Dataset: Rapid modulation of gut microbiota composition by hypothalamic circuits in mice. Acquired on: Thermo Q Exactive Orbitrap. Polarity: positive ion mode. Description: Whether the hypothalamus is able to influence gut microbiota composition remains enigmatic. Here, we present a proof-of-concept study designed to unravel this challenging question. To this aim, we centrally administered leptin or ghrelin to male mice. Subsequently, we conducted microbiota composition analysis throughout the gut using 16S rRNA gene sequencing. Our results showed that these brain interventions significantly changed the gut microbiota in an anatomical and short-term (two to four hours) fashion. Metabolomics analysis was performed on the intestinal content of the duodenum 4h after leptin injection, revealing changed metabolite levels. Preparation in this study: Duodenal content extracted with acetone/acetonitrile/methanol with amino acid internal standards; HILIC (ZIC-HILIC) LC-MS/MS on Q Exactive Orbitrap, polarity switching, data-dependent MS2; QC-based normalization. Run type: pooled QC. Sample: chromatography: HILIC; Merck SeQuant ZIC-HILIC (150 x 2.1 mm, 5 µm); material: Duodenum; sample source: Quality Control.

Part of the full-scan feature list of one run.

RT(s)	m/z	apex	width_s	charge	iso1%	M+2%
667	129.092	8.0e4	42	-	-	-
670	148.097	9.1e5	16	-	-	-
670	117.066	8.5e5	10	-	-	-
670	213.123	6.9e5	13	-	-	-
670	120.069	2.9e5	19	-	-	-
670	142.123	2.5e5	48	-	-	-
670	502.262	2.3e5	19	-	-	-
670	333.177	2.1e5	25	-	-	-
670	111.092	2.1e5	22	-	-	-
670	209.092	1.1e5	64	-	-	-
670	758.567	1.0e5	19	-	-	-
670	227.139	8.6e4	16	-	-	-
670	97.076	8.6e4	29	-	-	-
670	97.063	6.0e4	58	-	-	-
673	217.155	1.2e6	10	-	-	-
673	107.065	1.0e6	13	-	-	-
673	90.033	7.4e5	13	-	-	-
673	67.042	6.3e5	32	-	-	-
673	78.067	5.7e5	13	-	-	-
673	124.079	2.5e5	13	-	-	-
673	127.080	1.9e5	16	-	-	-
673	126.082	1.7e5	16	-	-	-
673	172.031	1.4e5	13	-	-	-
673	139.050	1.2e5	32	-	-	-
673	147.084	9.0e4	61	-	-	-
673	204.134	8.6e4	35	-	-	-
673	145.985	8.5e4	51	-	-	-
673	167.118	5.6e4	157	-	-	-
676	241.154	9.8e5	22	1	14	-
676	87.079	6.0e5	13	-	-	-
676	60.081	2.8e5	77	-	-	-
676	81.025	8.2e4	22	-	-	-
676	377.324	8.0e4	205	-	-	-
676	87.055	7.6e4	38	-	-	-
679	247.057	9.2e5	13	-	-	-
679	115.050	1.9e5	13	-	-	-
679	120.102	1.7e5	38	-	-	-
679	84.066	9.2e4	35	-	-	-
679	124.076	8.7e4	51	-	-	-
682	144.102	6.4e5	16	-	-	-
682	83.058	4.1e5	32	-	-	-
682	176.041	2.7e5	16	-	-	-
682	83.081	2.1e5	42	-	-	-
682	81.064	6.8e4	157	-	-	-
686	100.076	1.2e6	38	-	-	-
686	189.123	9.5e5	13	-	-	-
686	72.081	5.5e5	64	-	-	-
686	182.985	5.4e5	45	-	-	-
686	156.964	3.3e5	10	-	-	-
686	205.118	2.1e5	13	-	-	-
686	92.016	1.7e5	13	-	-	-
686	151.092	8.6e4	29	-	-	-
686	160.097	6.1e4	23	-	-	-
686	238.099	4.1e4	19	-	-	-
689	173.092	9.5e5	13	-	-	-
689	192.024	8.4e5	10	-	-	-
689	129.066	1.9e5	99	-	-	-
689	188.128	1.6e5	22	-	-	-
689	181.133	6.1e4	23	-	-	-
689	270.144	5.0e4	13	-	-	-
689	222.149	5.0e4	13	-	-	-
689	140.069	4.2e4	51	-	-	-
689	165.055	3.5e4	23	-	-	-
689	182.154	3.5e4	35	-	-	-
689	124.087	3.3e4	16	-	-	-
692	153.071	3.8e5	10	-	-	-
692	148.054	3.6e5	10	-	-	-
692	171.076	2.5e5	13	-	-	-
692	174.087	6.7e4	13	-	-	-
692	180.990	4.6e4	19	-	-	-
695	83.058	5.1e5	29	-	-	-
695	243.183	3.0e5	16	2	28	-
695	219.097	3.0e5	10	-	-	-
695	179.048	2.8e5	10	-	-	-
695	485.358	1.3e5	13	-	-	-
695	175.110	5.3e4	29	-	-	-
699	137.046	1.2e6	22	-	-	-
699	104.071	1.2e6	45	1	6	-
699	82.048	9.4e5	13	1	6	44
699	94.053	5.7e5	238	-	-	-
699	67.042	5.3e5	126	-	-	-
699	352.055	3.9e5	16	-	-	-
699	191.103	3.6e5	13	-	-	-
699	114.062	2.9e5	32	-	-	-
699	227.125	2.2e5	16	-	-	-
699	122.071	1.9e5	22	-	-	-
699	81.042	1.6e5	39	-	-	-
699	114.098	9.9e4	48	-	-	-
699	136.076	8.7e4	190	-	-	-
699	152.107	5.2e4	193	-	-	-
699	390.300	4.1e4	48	-	-	-
699	85.061	4.0e4	109	-	-	-
699	109.072	3.9e4	103	-	-	-
699	181.988	3.8e4	16	-	-	-
699	154.086	3.3e4	74	-	-	-
699	159.124	2.7e4	29	-	-	-
702	374.036	2.6e5	13	-	-	-
702	370.052	2.6e5	19	-	-	-
702	306.048	2.3e5	13	-	-	-
702	166.081	7.4e4	151	-	-	-
702	144.048	6.9e4	19	-	-	-
702	121.084	5.1e4	126	-	-	-
702	134.106	4.6e4	26	-	-	-
702	136.043	3.9e4	19	-	-	-
702	83.069	3.4e4	29	-	-	-
705	231.170	5.9e5	16	-	-	-
705	64.003	2.0e5	13	-	-	-
705	105.047	1.9e5	10	-	-	-
705	105.014	1.1e5	13	-	-	-
705	134.019	1.1e5	13	-	-	-
705	105.037	7.7e4	19	-	-	-
705	173.043	7.3e4	39	-	-	-
708	566.889	1.2e6	13	-	-	-
708	634.876	7.1e5	10	-	-	-
708	240.967	6.5e5	13	-	-	-
708	308.954	5.2e5	13	-	-	-
708	106.039	5.1e5	13	-	-	-
708	199.991	4.7e5	10	-	-	-
708	104.992	4.4e5	13	-	-	-
708	65.013	3.4e5	13	-	-	-
708	230.096	3.2e5	13	-	-	-
708	105.045	2.4e5	13	-	-	-
708	105.071	1.7e5	13	-	-	-
708	82.026	1.3e5	13	-	-	-
708	347.025	1.2e5	13	-	-	-
708	169.059	1.0e5	29	-	-	-
708	243.941	9.5e4	16	-	-	-
708	216.923	7.0e4	13	-	-	-
708	135.003	6.8e4	13	-	-	-
708	140.071	4.8e4	42	-	-	-
708	348.310	4.6e4	113	-	-	-
708	115.073	4.4e4	35	-	-	-
708	379.916	3.0e4	16	-	-	-
711	259.028	8.2e5	10	-	-	-
711	146.081	7.8e5	26	-	-	-
711	369.007	1.4e5	13	-	-	-
711	325.043	1.3e5	10	-	-	-
711	217.105	1.1e5	19	-	-	-
711	178.993	4.9e4	55	-	-	-
711	95.056	4.4e4	251	-	-	-
715	117.066	6.7e5	16	-	-	-
715	120.069	1.5e5	10	-	-	-
715	81.026	5.1e4	35	-	-	-
715	135.092	4.1e4	180	-	-	-
718	81.034	5.0e4	58	-	-	-
721	150.014	8.6e5	10	-	-	-
721	154.021	4.4e5	10	-	-	-
721	76.038	3.0e5	19	-	-	-
721	166.053	2.9e5	13	-	-	-
721	146.165	1.9e5	45	-	-	-
721	172.067	1.8e5	13	-	-	-
721	87.055	1.1e5	16	-	-	-
721	218.001	9.8e4	10	-	-	-
721	100.039	5.9e4	290	-	-	-
721	123.092	4.2e4	106	-	-	-
721	115.050	3.5e4	90	-	-	-
721	114.128	2.6e4	26	-	-	-
724	147.076	1.1e6	16	-	-	-
724	79.990	9.4e5	29	-	-	-
724	88.039	5.4e5	29	-	-	-
724	62.060	4.9e5	26	-	-	-
724	63.048	2.3e5	10	-	-	-
724	203.103	2.1e5	10	-	-	-
724	109.054	2.0e5	10	-	-	-
724	92.046	1.7e5	10	-	-	-
724	116.034	1.2e5	13	-	-	-
724	81.988	1.0e5	84	-	-	-
724	98.060	9.6e4	192	-	-	-
724	195.003	8.2e4	13	-	-	-
724	367.143	8.0e4	13	-	-	-
724	112.076	6.3e4	58	-	-	-
724	324.289	5.7e4	197	-	-	-
724	190.047	4.8e4	13	-	-	-
724	139.095	4.7e4	155	-	-	-
724	114.058	4.5e4	129	-	-	-
724	143.118	4.4e4	242	-	-	-
724	400.320	4.2e4	155	-	-	-
724	109.076	4.1e4	171	-	-	-
724	179.118	4.1e4	81	-	-	-
724	310.310	4.0e4	119	-	-	-
724	202.180	3.5e4	42	-	-	-
724	158.081	2.7e4	13	-	-	-
728	144.982	1.1e6	29	-	-	-
728	74.060	7.9e5	39	-	-	-
728	115.063	4.7e5	206	1	8	-
728	178.009	3.9e5	16	-	-	-
728	183.019	3.1e5	16	-	-	-
728	78.046	2.8e5	26	-	-	-
728	77.036	2.3e5	29	-	-	-
728	173.021	2.0e5	16	-	-	-
728	121.065	1.8e5	23	-	-	-
728	216.985	1.8e5	16	-	-	-
728	89.071	9.8e4	58	-	-	-
728	105.074	5.3e4	19	-	-	-
728	196.097	4.4e4	19	-	-	-
728	164.107	3.0e4	45	-	-	-
728	292.227	2.8e4	64	-	-	-
728	170.081	2.6e4	58	-	-	-
728	208.133	2.3e4	35	-	-	-
731	114.070	3.2e5	132	-	-	-
731	81.042	1.6e5	177	-	-	-
731	152.022	8.7e4	55	-	-	-
731	149.074	5.2e4	80	-	-	-
731	132.107	4.8e4	35	-	-	-
731	272.988	4.2e4	13	-	-	-
731	267.978	4.2e4	16	-	-	-
731	124.087	3.9e4	32	-	-	-
731	228.134	3.2e4	77	-	-	-
734	294.939	5.0e4	16	-	-	-
734	134.106	2.7e4	77	-	-	-
737	361.183	1.1e6	13	-	-	-
737	124.100	7.5e5	29	-	-	-
737	226.951	2.5e5	26	-	-	-
737	173.078	1.8e5	129	-	-	-
737	216.923	5.8e4	19	-	-	-
737	127.123	2.8e4	35	-	-	-
737	172.097	2.8e4	29	-	-	-
737	212.103	2.2e4	22	-	-	-
740	204.098	1.8e5	10	-	-	-
740	249.108	1.2e5	13	-	-	-
740	200.103	4.5e4	258	-	-	-
744	83.058	4.4e5	77	-	-	-
744	175.954	1.3e5	26	-	-	-
744	437.134	1.2e5	13	-	-	-
744	114.099	1.0e5	55	-	-	-
744	243.942	9.1e4	22	-	-	-
744	64.018	2.7e4	22	-	-	-
744	304.894	2.5e4	16	-	-	-
747	107.967	4.4e5	35	-	-	-
747	148.993	1.8e5	29	-	-	-
747	205.082	1.4e5	22	-	-	-
747	80.948	8.1e4	35	-	-	-
747	192.944	5.7e4	29	-	-	-
747	121.974	4.5e4	35	-	-	-
747	82.945	3.7e4	22	-	-	-
747	134.071	3.3e4	84	-	-	-
750	177.087	5.1e5	19	-	-	-
753	522.203	2.4e5	13	-	-	-
753	204.087	1.4e5	16	-	-	-
753	640.439	9.8e4	10	-	-	-
753	324.045	4.4e4	13	-	-	-
753	302.063	4.4e4	22	-	-	-
753	299.183	2.8e4	22	-	-	-
753	195.113	2.4e4	35	-	-	-
756	144.982	1.2e6	26	-	-	-
756	141.113	1.1e6	13	-	-	-
756	79.990	8.1e5	23	-	-	-
756	72.081	4.7e5	58	-	-	-
756	114.062	3.1e5	142	-	-	-
756	401.287	1.4e5	16	-	-	-
756	73.076	2.1e4	22	-	-	-
760	94.062	5.3e5	74	-	-	-
760	238.099	3.9e4	84	-	-	-
763	129.102	3.0e5	26	-	-	-
763	198.053	2.6e5	10	-	-	-
763	498.340	1.7e5	19	1	29	-
763	114.073	6.8e4	103	-	-	-
766	242.115	4.2e5	13	-	-	-
766	260.027	3.9e5	13	-	-	-
766	453.282	2.9e5	13	-	-	-
766	122.081	2.5e5	13	-	-	-
766	170.092	2.4e5	36	-	-	-
766	248.124	1.4e5	13	-	-	-
766	146.092	1.2e5	23	-	-	-
766	254.019	6.4e4	13	-	-	-
766	140.011	2.8e4	19	-	-	-
769	234.108	2.1e5	13	-	-	-
773	82.048	9.4e5	168	1	3	-
773	522.203	5.0e5	13	-	-	-
773	527.158	2.6e5	19	-	-	-
773	276.119	2.0e5	13	-	-	-
773	148.097	1.9e5	19	-	-	-
773	113.107	1.7e5	19	-	-	-
773	352.296	5.6e4	123	-	-	-
773	167.081	4.6e4	248	-	-	-
773	90.058	4.4e4	55	-	-	-
773	202.155	3.8e4	55	-	-	-
773	132.106	3.8e4	39	-	-	-
773	159.113	3.6e4	71	-	-	-
773	210.124	3.4e4	255	-	-	-
773	173.129	3.3e4	90	-	-	-
773	212.103	3.3e4	13	-	-	-
773	188.128	2.6e4	23	-	-	-
776	141.113	1.1e6	29	-	-	-
776	227.125	4.3e5	55	-	-	-
776	177.087	3.7e5	13	-	-	-
776	179.104	1.8e5	26	-	-	-
776	152.071	1.4e5	48	-	-	-
776	151.087	5.2e4	71	-	-	-
776	127.032	4.8e4	48	-	-	-
776	441.340	3.8e4	74	-	-	-
776	199.001	3.8e4	64	-	-	-
776	196.097	3.7e4	48	-	-	-
776	170.100	3.2e4	26	-	-	-
776	124.087	3.1e4	26	-	-	-
776	380.327	3.0e4	26	-	-	-
776	330.279	3.0e4	80	-	-	-
776	230.211	3.0e4	48	-	-	-
776	145.097	2.7e4	35	-	-	-
779	218.113	5.4e5	13	-	-	-
779	207.098	5.2e5	13	-	-	-
779	60.081	2.3e5	90	-	-	-
779	266.160	2.3e5	13	-	-	-
779	240.095	2.2e5	13	-	-	-
779	252.144	1.2e5	19	-	-	-
779	373.281	9.9e4	58	-	-	-
779	114.099	8.9e4	42	-	-	-
779	105.070	5.8e4	23	-	-	-
779	191.066	4.1e4	16	-	-	-
779	230.186	3.0e4	22	-	-	-
779	388.305	3.0e4	61	-	-	-
782	133.061	6.3e5	16	-	-	-
782	142.948	5.6e5	29	-	-	-
782	242.115	2.7e5	13	-	-	-
782	114.070	2.4e5	128	-	-	-
782	81.047	1.4e5	42	-	-	-
782	183.975	1.2e5	26	-	-	-
782	240.925	1.1e5	26	-	-	-
782	164.930	1.0e5	29	-	-	-
782	209.946	7.1e4	80	-	-	-
782	234.956	6.8e4	29	-	-	-
782	390.300	4.4e4	39	-	-	-
782	211.108	3.1e4	48	-	-	-
782	299.183	3.0e4	32	-	-	-
782	150.091	2.7e4	93	-	-	-
782	181.014	2.5e4	22	-	-	-
785	169.097	3.5e5	29	-	-	-
785	83.040	1.5e5	16	-	-	-
785	235.092	1.4e5	19	-	-	-
785	262.907	1.1e5	29	-	-	-
785	439.266	6.8e4	16	-	-	-
785	278.135	6.0e4	26	-	-	-
785	261.917	5.0e4	26	-	-	-
785	150.128	3.0e4	80	-	-	-
785	294.227	2.2e4	13	-	-	-
789	148.993	1.2e5	35	-	-	-
789	110.060	1.1e5	836	-	-	-
789	114.034	9.3e4	139	-	-	-
789	229.155	8.3e4	58	-	-	-
789	210.935	6.7e4	26	-	-	-
789	319.124	5.7e4	16	-	-	-
789	210.112	4.7e4	135	-	-	-
789	90.058	4.7e4	19	-	-	-
789	132.107	3.7e4	22	-	-	-
789	183.113	3.5e4	77	-	-	-
789	164.107	3.0e4	26	-	-	-
789	128.143	3.0e4	32	-	-	-
789	190.144	2.8e4	29	-	-	-
789	146.060	2.5e4	58	-	-	-
792	93.065	2.9e5	19	-	-	-
792	204.098	1.5e5	16	-	-	-
792	152.059	5.3e4	64	-	-	-
792	168.113	2.6e4	26	-	-	-
792	178.993	2.3e4	29	-	-	-
795	141.113	9.6e5	13	-	-	-
795	62.060	9.3e5	65	-	-	-
795	124.100	7.0e5	65	-	-	-
795	107.967	3.1e5	35	-	-	-
795	121.065	2.5e5	68	-	-	-
795	89.071	1.4e5	325	-	-	-
795	75.057	1.3e5	13	-	-	-
795	215.139	1.1e5	48	-	-	-
795	227.926	1.0e5	29	-	-	-
795	133.097	1.0e5	68	-	-	-
795	376.296	9.1e4	97	-	-	-
795	147.115	8.7e4	35	-	-	-
795	158.922	6.4e4	29	-	-	-
795	155.081	6.4e4	354	-	-	-
795	142.061	5.8e4	122	-	-	-
795	192.944	4.8e4	16	-	-	-
795	185.092	4.2e4	116	-	-	-
795	149.071	3.9e4	80	-	-	-
795	158.081	3.8e4	35	-	-	-
795	114.128	3.1e4	77	-	-	-
795	150.113	2.8e4	39	-	-	-
795	148.080	2.8e4	39	-	-	-
798	114.062	2.5e5	116	-	-	-
798	222.149	7.2e4	45	-	-	-
798	105.070	6.5e4	97	-	-	-
798	192.077	5.4e4	68	-	-	-
798	199.108	5.4e4	64	-	-	-
798	217.155	5.3e4	48	-	-	-
798	426.321	3.8e4	55	-	-	-
798	400.296	3.3e4	32	-	-	-
798	154.086	3.0e4	35	-	-	-
798	136.043	3.0e4	80	-	-	-
798	73.084	2.7e4	19	-	-	-
805	83.040	2.4e5	16	-	-	-
805	195.088	7.5e4	119	-	-	-
805	174.124	3.2e4	688	-	-	-
805	95.036	2.1e4	26	-	-	-
808	83.058	5.9e5	23	-	-	-
808	258.218	4.0e5	10	-	-	-
808	83.080	1.8e5	16	-	-	-
808	408.643	1.3e5	13	-	-	-
808	106.053	1.2e5	142	-	-	-
808	239.149	5.3e4	52	-	-	-
808	182.154	3.6e4	142	-	-	-
808	216.196	3.3e4	132	-	-	-
808	186.124	3.1e4	29	-	-	-
